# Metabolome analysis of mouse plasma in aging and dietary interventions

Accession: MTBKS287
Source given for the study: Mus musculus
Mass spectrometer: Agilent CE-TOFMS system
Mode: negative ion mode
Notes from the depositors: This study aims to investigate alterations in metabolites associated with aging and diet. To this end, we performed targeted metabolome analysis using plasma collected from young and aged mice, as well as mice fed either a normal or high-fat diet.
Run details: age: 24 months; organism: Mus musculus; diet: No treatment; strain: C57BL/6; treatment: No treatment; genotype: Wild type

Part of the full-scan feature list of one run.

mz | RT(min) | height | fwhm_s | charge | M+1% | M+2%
92.195 | 2.06 | 4.8e3 | 3 | - | - | -
58.971 | 2.06 | 4.4e3 | 9 | - | - | -
120.996 | 2.06 | 2.3e3 | 5 | - | - | -
92.593 | 2.06 | 1.6e3 | 4 | - | - | -
58.758 | 2.07 | 4.2e3 | 9 | - | - | -
94.991 | 2.07 | 1.6e3 | 11 | - | - | -
194.988 | 2.08 | 2.8e3 | 8 | - | - | -
120.893 | 2.08 | 2.6e3 | 3 | - | - | -
61.819 | 2.08 | 1.4e3 | 9 | - | - | -
77.999 | 2.10 | 4.5e3 | 12 | - | - | -
58.633 | 2.10 | 3.7e3 | 5 | - | - | -
58.704 | 2.11 | 4.1e3 | 5 | - | - | -
120.740 | 2.11 | 3.1e3 | 6 | - | - | -
118.970 | 2.11 | 1.6e3 | 7 | - | - | -
66.000 | 2.11 | 1.5e3 | 33 | - | - | -
118.362 | 2.12 | 1.9e3 | 6 | - | - | -
62.190 | 2.12 | 1.3e3 | 5 | - | - | -
294.987 | 2.15 | 2.4e3 | 8 | - | - | -
60.306 | 2.16 | 5.2e3 | 4 | - | - | -
58.793 | 2.16 | 4.1e3 | 6 | - | - | -
121.175 | 2.16 | 2.7e3 | 6 | - | - | -
121.829 | 2.16 | 1.4e3 | 7 | - | - | -
120.485 | 2.18 | 3.9e3 | 9 | - | - | -
124.036 | 2.18 | 2.7e3 | 7 | - | - | -
62.084 | 2.18 | 1.4e3 | 7 | - | - | -
61.957 | 2.18 | 1.3e3 | 5 | - | - | -
77.023 | 2.20 | 1.6e3 | 17 | - | - | -
118.964 | 2.20 | 1.6e3 | 6 | - | - | -
60.206 | 2.22 | 6.2e3 | 7 | - | - | -
60.518 | 2.23 | 3.9e3 | 11 | - | - | -
194.988 | 2.23 | 3.4e3 | 13 | - | - | -
61.627 | 2.23 | 1.5e3 | 4 | - | - | -
60.858 | 2.24 | 2.6e3 | 5 | - | - | -
121.181 | 2.24 | 2.4e3 | 7 | - | - | -
118.793 | 2.24 | 1.7e3 | 6 | - | - | -
60.184 | 2.25 | 6.6e3 | 52 | - | - | -
118.850 | 2.27 | 1.5e3 | 7 | - | - | -
60.636 | 2.29 | 3.2e3 | 5 | - | - | -
121.457 | 2.29 | 1.9e3 | 5 | - | - | -
118.590 | 2.29 | 1.8e3 | 13 | - | - | -
120.172 | 2.30 | 7.0e3 | 5 | - | - | -
61.089 | 2.30 | 3.2e3 | 5 | - | - | -
121.572 | 2.30 | 1.7e3 | 12 | - | - | -
121.380 | 2.31 | 1.9e3 | 8 | - | - | -
120.785 | 2.32 | 2.9e3 | 7 | - | - | -
120.510 | 2.33 | 3.8e3 | 9 | - | - | -
118.009 | 2.33 | 1.6e3 | 7 | - | - | -
61.957 | 2.33 | 1.4e3 | 6 | - | - | -
344.982 | 2.33 | 1.4e3 | 7 | - | - | -
61.901 | 2.33 | 1.3e3 | 7 | - | - | -
62.084 | 2.34 | 1.3e3 | 6 | - | - | -
117.958 | 2.35 | 1.6e3 | 7 | - | - | -
61.801 | 2.35 | 1.4e3 | 5 | - | - | -
60.323 | 2.36 | 5.2e3 | 7 | - | - | -
120.459 | 2.36 | 4.0e3 | 3 | - | - | -
121.367 | 2.36 | 2.2e3 | 5 | - | - | -
94.991 | 2.36 | 1.7e3 | 25 | - | - | -
92.794 | 2.36 | 1.3e3 | 9 | - | - | -
60.581 | 2.37 | 3.6e3 | 6 | - | - | -
121.919 | 2.37 | 1.3e3 | 7 | - | - | -
120.651 | 2.39 | 3.2e3 | 5 | - | - | -
60.935 | 2.39 | 2.5e3 | 5 | - | - | -
58.851 | 2.40 | 4.1e3 | 7 | - | - | -
120.740 | 2.40 | 2.9e3 | 9 | - | - | -
194.984 | 2.40 | 2.8e3 | 4 | - | - | -
118.615 | 2.40 | 1.7e3 | 4 | - | - | -
344.976 | 2.40 | 1.6e3 | 40 | - | - | -
61.773 | 2.40 | 1.4e3 | 7 | - | - | -
73.028 | 2.40 | 1.3e3 | 7 | - | - | -
59.949 | 2.41 | 7.1e3 | 7 | - | - | -
121.233 | 2.41 | 2.2e3 | 5 | - | - | -
118.254 | 2.41 | 2.0e3 | 7 | - | - | -
122.046 | 2.42 | 2.6e3 | 8 | - | - | -
61.961 | 2.42 | 1.3e3 | 4 | - | - | -
60.881 | 2.44 | 2.5e3 | 5 | - | - | -
65.997 | 2.44 | 1.6e3 | 15 | - | - | -
682.028 | 2.44 | 1.5e3 | 11 | - | - | -
60.166 | 2.47 | 7.0e3 | 25 | - | - | -
61.089 | 2.47 | 3.2e3 | 7 | - | - | -
61.281 | 2.47 | 2.0e3 | 9 | - | - | -
61.422 | 2.47 | 1.9e3 | 7 | - | - | -
121.957 | 2.49 | 1.3e3 | 7 | - | - | -
92.246 | 2.50 | 4.2e3 | 6 | - | - | -
124.035 | 2.51 | 3.0e3 | 7 | - | - | -
62.026 | 2.51 | 2.7e3 | 7 | - | - | -
89.025 | 2.51 | 1.3e3 | 19 | - | - | -
58.678 | 2.53 | 4.0e3 | 4 | - | - | -
61.094 | 2.53 | 3.3e3 | 4 | - | - | -
61.527 | 2.53 | 1.7e3 | 6 | - | - | -
121.605 | 2.53 | 1.6e3 | 6 | - | - | -
58.793 | 2.54 | 4.1e3 | 8 | - | - | -
120.676 | 2.54 | 3.1e3 | 4 | - | - | -
682.020 | 2.54 | 1.4e3 | 10 | - | - | -
61.253 | 2.55 | 2.3e3 | 7 | - | - | -
121.406 | 2.56 | 1.9e3 | 7 | - | - | -
61.819 | 2.56 | 1.5e3 | 5 | - | - | -
60.233 | 2.59 | 5.8e3 | 8 | - | - | -
60.572 | 2.59 | 3.6e3 | 3 | - | - | -
92.313 | 2.60 | 3.4e3 | 7 | - | - | -
118.939 | 2.60 | 1.7e3 | 4 | - | - | -
60.500 | 2.61 | 4.1e3 | 7 | - | - | -
58.508 | 2.61 | 2.6e3 | 8 | - | - | -
123.989 | 2.61 | 2.1e3 | 5 | - | - | -
61.545 | 2.61 | 1.7e3 | 7 | - | - | -
121.881 | 2.61 | 1.4e3 | 3 | - | - | -
92.497 | 2.63 | 2.1e3 | 4 | - | - | -
61.408 | 2.63 | 1.9e3 | 5 | - | - | -
118.755 | 2.66 | 1.6e3 | 4 | - | - | -
121.701 | 2.66 | 1.5e3 | 5 | - | - | -
72.995 | 2.67 | 1.7e3 | 153 | - | - | -
61.600 | 2.67 | 1.6e3 | 13 | - | - | -
682.028 | 2.67 | 1.5e3 | 8 | - | - | -
60.374 | 2.70 | 4.6e3 | 9 | - | - | -
344.976 | 2.70 | 1.6e3 | 29 | - | - | -
120.229 | 2.71 | 6.0e3 | 5 | - | - | -
58.642 | 2.71 | 3.9e3 | 4 | - | - | -
61.691 | 2.72 | 1.6e3 | 3 | - | - | -
92.615 | 2.72 | 1.6e3 | 7 | - | - | -
120.529 | 2.74 | 3.7e3 | 5 | - | - | -
92.313 | 2.78 | 3.2e3 | 7 | - | - | -
344.983 | 2.78 | 1.4e3 | 6 | - | - | -
58.811 | 2.79 | 4.3e3 | 7 | - | - | -
60.854 | 2.79 | 2.7e3 | 5 | - | - | -
124.035 | 2.80 | 2.9e3 | 23 | - | - | -
194.988 | 2.80 | 2.9e3 | 8 | - | - | -
120.906 | 2.80 | 2.5e3 | 7 | - | - | -
61.536 | 2.80 | 1.7e3 | 5 | - | - | -
92.291 | 2.81 | 3.5e3 | 5 | - | - | -
121.573 | 2.81 | 1.6e3 | 4 | - | - | -
61.655 | 2.82 | 1.6e3 | 7 | - | - | -
77.022 | 2.82 | 1.6e3 | 15 | - | - | -
61.477 | 2.83 | 1.9e3 | 7 | - | - | -
58.874 | 2.84 | 4.1e3 | 7 | - | - | -
92.364 | 2.84 | 2.9e3 | 4 | - | - | -
92.336 | 2.85 | 3.0e3 | 8 | - | - | -
61.153 | 2.85 | 2.5e3 | 4 | - | - | -
106.021 | 2.85 | 2.1e3 | 10 | - | - | -
61.742 | 2.85 | 1.5e3 | 9 | - | - | -
61.691 | 2.86 | 1.5e3 | 5 | - | - | -
62.112 | 2.86 | 1.3e3 | 5 | - | - | -
61.915 | 2.88 | 1.3e3 | 7 | - | - | -
120.510 | 2.91 | 3.8e3 | 13 | - | - | -
118.894 | 2.91 | 1.6e3 | 3 | - | - | -
121.772 | 2.91 | 1.5e3 | 7 | - | - | -
121.508 | 2.92 | 1.7e3 | 6 | - | - | -
92.291 | 2.93 | 3.8e3 | 6 | - | - | -
58.660 | 2.94 | 3.8e3 | 7 | - | - | -
61.399 | 2.94 | 2.0e3 | 5 | - | - | -
118.615 | 2.94 | 1.7e3 | 3 | - | - | -
61.650 | 2.94 | 1.6e3 | 5 | - | - | -
121.919 | 2.94 | 1.4e3 | 5 | - | - | -
94.016 | 2.95 | 4.9e3 | 169 | - | - | -
118.489 | 2.98 | 2.0e3 | 9 | - | - | -
60.608 | 2.99 | 3.6e3 | 7 | - | - | -
61.563 | 2.99 | 1.6e3 | 5 | - | - | -
121.637 | 3.00 | 1.5e3 | 4 | - | - | -
62.103 | 3.01 | 1.3e3 | 6 | - | - | -
118.033 | 3.02 | 1.8e3 | 5 | - | - | -
61.591 | 3.02 | 1.6e3 | 5 | - | - | -
73.030 | 3.02 | 1.5e3 | 86 | - | - | -
120.203 | 3.03 | 7.2e3 | 15 | - | - | -
118.122 | 3.04 | 1.8e3 | 6 | - | - | -
121.508 | 3.04 | 1.7e3 | 10 | - | - | -
118.729 | 3.04 | 1.6e3 | 5 | - | - | -
92.190 | 3.05 | 4.8e3 | 9 | - | - | -
60.731 | 3.05 | 3.0e3 | 5 | - | - | -
120.536 | 3.06 | 3.6e3 | 5 | - | - | -
61.144 | 3.06 | 2.7e3 | 5 | - | - | -
60.872 | 3.06 | 2.6e3 | 9 | - | - | -
61.372 | 3.06 | 1.9e3 | 5 | - | - | -
120.172 | 3.08 | 7.2e3 | 31 | - | - | -
60.708 | 3.08 | 3.0e3 | 7 | - | - | -
344.977 | 3.08 | 1.9e3 | 17 | - | - | -
118.932 | 3.08 | 1.7e3 | 5 | - | - | -
58.941 | 3.09 | 4.7e3 | 9 | - | - | -
106.021 | 3.09 | 2.0e3 | 7 | - | - | -
123.989 | 3.10 | 2.0e3 | 5 | - | - | -
118.501 | 3.10 | 1.9e3 | 7 | - | - | -
94.991 | 3.10 | 1.5e3 | 29 | - | - | -
121.181 | 3.11 | 2.4e3 | 5 | - | - | -
121.623 | 3.11 | 1.6e3 | 4 | - | - | -
194.988 | 3.12 | 3.1e3 | 5 | - | - | -
121.534 | 3.12 | 1.6e3 | 6 | - | - | -
60.663 | 3.13 | 3.4e3 | 5 | - | - | -
61.308 | 3.13 | 2.2e3 | 5 | - | - | -
60.184 | 3.15 | 6.8e3 | 3 | - | - | -
122.041 | 3.15 | 2.6e3 | 5 | - | - | -
294.981 | 3.15 | 2.3e3 | 66 | - | - | -
121.290 | 3.15 | 2.0e3 | 6 | - | - | -
121.495 | 3.15 | 1.8e3 | 11 | - | - | -
117.990 | 3.16 | 1.6e3 | 7 | - | - | -
124.039 | 3.18 | 3.0e3 | 15 | - | - | -
58.749 | 3.20 | 4.2e3 | 7 | - | - | -
60.844 | 3.20 | 2.8e3 | 5 | - | - | -
61.190 | 3.20 | 2.2e3 | 7 | - | - | -
118.957 | 3.20 | 1.8e3 | 7 | - | - | -
118.022 | 3.21 | 1.8e3 | 4 | - | - | -
120.497 | 3.22 | 3.7e3 | 6 | - | - | -
120.664 | 3.22 | 3.2e3 | 9 | - | - | -
121.168 | 3.22 | 2.5e3 | 5 | - | - | -
118.843 | 3.22 | 1.5e3 | 8 | - | - | -
121.765 | 3.22 | 1.4e3 | 5 | - | - | -
61.906 | 3.22 | 1.3e3 | 5 | - | - | -
92.503 | 3.23 | 2.1e3 | 5 | - | - | -
66.002 | 3.23 | 1.4e3 | 11 | - | - | -
121.887 | 3.23 | 1.4e3 | 6 | - | - | -
120.216 | 3.24 | 5.9e3 | 4 | - | - | -
58.597 | 3.24 | 3.7e3 | 5 | - | - | -
60.166 | 3.26 | 6.8e3 | 10 | - | - | -
58.780 | 3.26 | 4.3e3 | 7 | - | - | -
121.842 | 3.26 | 1.4e3 | 8 | - | - | -
118.818 | 3.28 | 1.7e3 | 5 | - | - | -
120.523 | 3.29 | 3.8e3 | 4 | - | - | -
92.397 | 3.29 | 2.7e3 | 7 | - | - | -
60.292 | 3.30 | 5.7e3 | 5 | - | - | -
58.553 | 3.30 | 3.1e3 | 9 | - | - | -
121.431 | 3.30 | 1.8e3 | 7 | - | - | -
91.037 | 3.30 | 1.7e3 | 5 | - | - | -
92.425 | 3.31 | 2.6e3 | 6 | - | - | -
75.980 | 3.31 | 2.4e3 | 185 | - | - | -
94.995 | 3.31 | 1.3e3 | 4 | - | - | -
58.807 | 3.32 | 4.1e3 | 4 | - | - | -
120.753 | 3.32 | 3.0e3 | 6 | - | - | -
682.025 | 3.32 | 1.6e3 | 31 | - | - | -
58.620 | 3.33 | 3.7e3 | 11 | - | - | -
118.641 | 3.33 | 1.8e3 | 11 | - | - | -
92.245 | 3.34 | 4.2e3 | 6 | - | - | -
58.526 | 3.34 | 2.6e3 | 6 | - | - | -
61.399 | 3.34 | 1.9e3 | 6 | - | - | -
120.638 | 3.35 | 3.2e3 | 4 | - | - | -
194.983 | 3.38 | 3.0e3 | 4 | - | - | -
120.906 | 3.38 | 2.5e3 | 5 | - | - | -
106.021 | 3.38 | 2.0e3 | 12 | - | - | -
120.459 | 3.39 | 4.1e3 | 7 | - | - | -
61.865 | 3.40 | 1.4e3 | 5 | - | - | -
61.262 | 3.41 | 2.1e3 | 4 | - | - | -
60.184 | 3.42 | 6.5e3 | 7 | - | - | -
60.527 | 3.42 | 3.8e3 | 5 | - | - | -
118.336 | 3.42 | 1.9e3 | 5 | - | - | -
61.700 | 3.42 | 1.5e3 | 5 | - | - | -
120.421 | 3.43 | 4.1e3 | 5 | - | - | -
121.804 | 3.43 | 1.5e3 | 6 | - | - | -
121.508 | 3.45 | 1.7e3 | 4 | - | - | -
61.563 | 3.45 | 1.6e3 | 6 | - | - | -
61.372 | 3.47 | 1.9e3 | 6 | - | - | -
118.558 | 3.47 | 1.8e3 | 7 | - | - | -
61.764 | 3.47 | 1.5e3 | 9 | - | - | -
120.319 | 3.50 | 4.8e3 | 5 | - | - | -
61.167 | 3.50 | 2.5e3 | 5 | - | - | -
121.559 | 3.50 | 1.8e3 | 8 | - | - | -
120.172 | 3.52 | 7.2e3 | 3 | - | - | -
60.749 | 3.52 | 3.1e3 | 5 | - | - | -
134.043 | 3.52 | 2.9e3 | 105 | - | - | -
120.351 | 3.55 | 4.8e3 | 9 | - | - | -
60.400 | 3.55 | 4.6e3 | 7 | - | - | -
60.486 | 3.55 | 3.9e3 | 6 | - | - | -
61.290 | 3.55 | 2.1e3 | 5 | - | - | -
120.523 | 3.57 | 4.0e3 | 6 | - | - | -
194.984 | 3.58 | 3.0e3 | 10 | - | - | -
120.766 | 3.58 | 2.8e3 | 7 | - | - | -
94.991 | 3.58 | 1.6e3 | 32 | - | - | -
60.184 | 3.59 | 6.6e3 | 8 | - | - | -
118.425 | 3.59 | 1.9e3 | 5 | - | - | -
61.801 | 3.59 | 1.4e3 | 5 | - | - | -
61.317 | 3.60 | 2.1e3 | 6 | - | - | -
62.222 | 3.60 | 1.3e3 | 6 | - | - | -
60.690 | 3.62 | 3.1e3 | 9 | - | - | -
121.868 | 3.62 | 1.4e3 | 8 | - | - | -
65.998 | 3.62 | 1.3e3 | 4 | - | - | -
60.202 | 3.63 | 6.5e3 | 8 | - | - | -
61.737 | 3.63 | 1.5e3 | 5 | - | - | -
60.166 | 3.65 | 6.9e3 | 7 | - | - | -
118.147 | 3.65 | 2.0e3 | 5 | - | - | -
92.290 | 3.67 | 3.5e3 | 5 | - | - | -
122.040 | 3.67 | 2.6e3 | 7 | - | - | -
92.491 | 3.68 | 2.1e3 | 5 | - | - | -
121.701 | 3.69 | 1.5e3 | 4 | - | - | -
344.983 | 3.69 | 1.3e3 | 6 | - | - | -
121.291 | 3.70 | 1.9e3 | 7 | - | - | -
61.189 | 3.71 | 2.3e3 | 7 | - | - | -
60.274 | 3.72 | 5.8e3 | 8 | - | - | -
75.980 | 3.72 | 2.4e3 | 51 | - | - | -
121.566 | 3.73 | 1.7e3 | 9 | - | - | -
118.805 | 3.74 | 1.6e3 | 8 | - | - | -
121.816 | 3.74 | 1.4e3 | 4 | - | - | -
58.914 | 3.75 | 4.0e3 | 7 | - | - | -
60.545 | 3.75 | 3.7e3 | 9 | - | - | -
61.618 | 3.75 | 1.5e3 | 5 | - | - | -
61.591 | 3.77 | 1.7e3 | 5 | - | - | -
118.957 | 3.77 | 1.7e3 | 7 | - | - | -
121.894 | 3.78 | 1.3e3 | 4 | - | - | -
120.894 | 3.79 | 2.8e3 | 7 | - | - | -
62.080 | 3.79 | 1.4e3 | 5 | - | - | -
62.158 | 3.79 | 1.3e3 | 8 | - | - | -
60.473 | 3.80 | 4.4e3 | 5 | - | - | -
124.035 | 3.80 | 2.7e3 | 16 | - | - | -
344.976 | 3.81 | 1.6e3 | 16 | - | - | -
682.029 | 3.81 | 1.5e3 | 6 | - | - | -
77.023 | 3.82 | 1.6e3 | 4 | - | - | -
58.941 | 3.83 | 4.4e3 | 5 | - | - | -
121.367 | 3.83 | 1.8e3 | 7 | - | - | -
118.526 | 3.84 | 1.7e3 | 6 | - | - | -
60.166 | 3.87 | 6.7e3 | 14 | - | - | -
120.523 | 3.87 | 3.6e3 | 4 | - | - | -
92.341 | 3.87 | 3.1e3 | 5 | - | - | -
120.600 | 3.88 | 3.3e3 | 4 | - | - | -
121.624 | 3.88 | 1.5e3 | 5 | - | - | -
58.859 | 3.89 | 4.1e3 | 4 | - | - | -
58.597 | 3.89 | 3.5e3 | 7 | - | - | -
61.326 | 3.90 | 2.1e3 | 7 | - | - | -
94.996 | 3.90 | 1.4e3 | 5 | - | - | -
92.425 | 3.91 | 2.4e3 | 4 | - | - | -
118.932 | 3.92 | 1.8e3 | 11 | - | - | -
58.677 | 3.93 | 4.1e3 | 3 | - | - | -
61.181 | 3.93 | 2.3e3 | 5 | - | - | -
61.281 | 3.93 | 2.1e3 | 7 | - | - | -
91.036 | 3.93 | 1.8e3 | 15 | - | - | -
118.716 | 3.93 | 1.7e3 | 7 | - | - | -
61.226 | 3.94 | 2.2e3 | 4 | - | - | -
118.767 | 3.94 | 1.8e3 | 7 | - | - | -
194.983 | 3.96 | 3.0e3 | 9 | - | - | -
134.047 | 3.96 | 2.4e3 | 7 | - | - | -
65.999 | 3.96 | 1.3e3 | 9 | - | - | -
120.172 | 3.97 | 7.2e3 | 8 | - | - | -
58.767 | 3.97 | 4.1e3 | 6 | - | - | -
58.521 | 3.97 | 2.5e3 | 5 | - | - | -
61.354 | 3.98 | 1.9e3 | 7 | - | - | -
118.413 | 3.98 | 1.9e3 | 7 | - | - | -
121.649 | 3.98 | 1.6e3 | 6 | - | - | -
94.995 | 4.01 | 1.4e3 | 11 | - | - | -
121.701 | 4.02 | 1.6e3 | 11 | - | - | -
94.991 | 4.02 | 1.5e3 | 6 | - | - | -
121.881 | 4.02 | 1.4e3 | 5 | - | - | -
119.987 | 4.03 | 6.1e3 | 5 | - | - | -
124.039 | 4.03 | 2.8e3 | 5 | - | - | -
58.607 | 4.04 | 3.6e3 | 7 | - | - | -
106.024 | 4.04 | 2.1e3 | 41 | - | - | -
682.027 | 4.06 | 1.8e3 | 13 | - | - | -
66.002 | 4.08 | 1.4e3 | 10 | - | - | -
61.499 | 4.09 | 1.7e3 | 4 | - | - | -
60.835 | 4.10 | 2.9e3 | 10 | - | - | -
124.035 | 4.10 | 2.8e3 | 29 | - | - | -
92.604 | 4.10 | 1.7e3 | 9 | - | - | -
60.908 | 4.11 | 2.5e3 | 7 | - | - | -
60.881 | 4.12 | 2.6e3 | 4 | - | - | -
59.954 | 4.13 | 7.4e3 | 5 | - | - | -
118.084 | 4.14 | 1.8e3 | 3 | - | - | -
118.805 | 4.16 | 1.5e3 | 7 | - | - | -
61.764 | 4.16 | 1.5e3 | 5 | - | - | -
61.815 | 4.16 | 1.5e3 | 4 | - | - | -
121.419 | 4.17 | 1.8e3 | 5 | - | - | -
121.521 | 4.17 | 1.6e3 | 5 | - | - | -
121.560 | 4.17 | 1.6e3 | 7 | - | - | -
58.882 | 4.18 | 4.1e3 | 6 | - | - | -
294.981 | 4.18 | 2.3e3 | 15 | - | - | -
106.021 | 4.18 | 1.7e3 | 4 | - | - | -
118.964 | 4.18 | 1.7e3 | 3 | - | - | -
120.172 | 4.19 | 6.8e3 | 4 | - | - | -
106.024 | 4.21 | 2.1e3 | 31 | - | - | -
118.412 | 4.22 | 1.9e3 | 9 | - | - | -
61.212 | 4.24 | 2.3e3 | 8 | - | - | -
118.096 | 4.24 | 2.0e3 | 5 | - | - | -
60.550 | 4.26 | 3.7e3 | 10 | - | - | -
77.022 | 4.26 | 1.9e3 | 28 | - | - | -
121.932 | 4.26 | 1.3e3 | 12 | - | - | -
58.651 | 4.27 | 3.8e3 | 7 | - | - | -
60.708 | 4.27 | 3.2e3 | 5 | - | - | -
61.344 | 4.27 | 2.0e3 | 5 | - | - | -
60.491 | 4.28 | 3.8e3 | 6 | - | - | -
62.027 | 4.28 | 2.4e3 | 6 | - | - | -
60.418 | 4.29 | 4.5e3 | 4 | - | - | -
121.354 | 4.29 | 2.0e3 | 6 | - | - | -
60.256 | 4.30 | 5.7e3 | 5 | - | - | -
61.774 | 4.30 | 1.5e3 | 7 | - | - | -
92.760 | 4.31 | 1.3e3 | 5 | - | - | -
92.441 | 4.32 | 2.3e3 | 5 | - | - | -
118.223 | 4.32 | 1.9e3 | 6 | - | - | -
64.993 | 4.32 | 1.3e3 | 5 | - | - | -
121.630 | 4.34 | 1.6e3 | 7 | - | - | -
58.900 | 4.36 | 4.0e3 | 5 | - | - | -
62.031 | 4.36 | 2.4e3 | 7 | - | - | -
118.400 | 4.36 | 2.1e3 | 8 | - | - | -
120.172 | 4.37 | 7.3e3 | 9 | - | - | -
60.184 | 4.37 | 6.8e3 | 31 | - | - | -
194.988 | 4.37 | 3.1e3 | 37 | - | - | -
92.380 | 4.38 | 2.7e3 | 5 | - | - | -
118.210 | 4.39 | 2.0e3 | 5 | - | - | -
118.590 | 4.39 | 1.8e3 | 5 | - | - | -
61.847 | 4.39 | 1.4e3 | 5 | - | - | -
122.043 | 4.40 | 2.6e3 | 7 | - | - | -
60.890 | 4.41 | 2.5e3 | 5 | - | - | -
60.437 | 4.43 | 4.3e3 | 5 | - | - | -
344.976 | 4.45 | 1.5e3 | 43 | - | - | -
75.983 | 4.46 | 2.0e3 | 9 | - | - | -
118.122 | 4.46 | 1.8e3 | 7 | - | - | -
121.182 | 4.47 | 2.4e3 | 7 | - | - | -
92.313 | 4.48 | 3.3e3 | 7 | - | - | -
134.044 | 4.48 | 2.8e3 | 115 | - | - | -
61.860 | 4.48 | 1.3e3 | 7 | - | - | -
60.513 | 4.49 | 3.9e3 | 12 | - | - | -
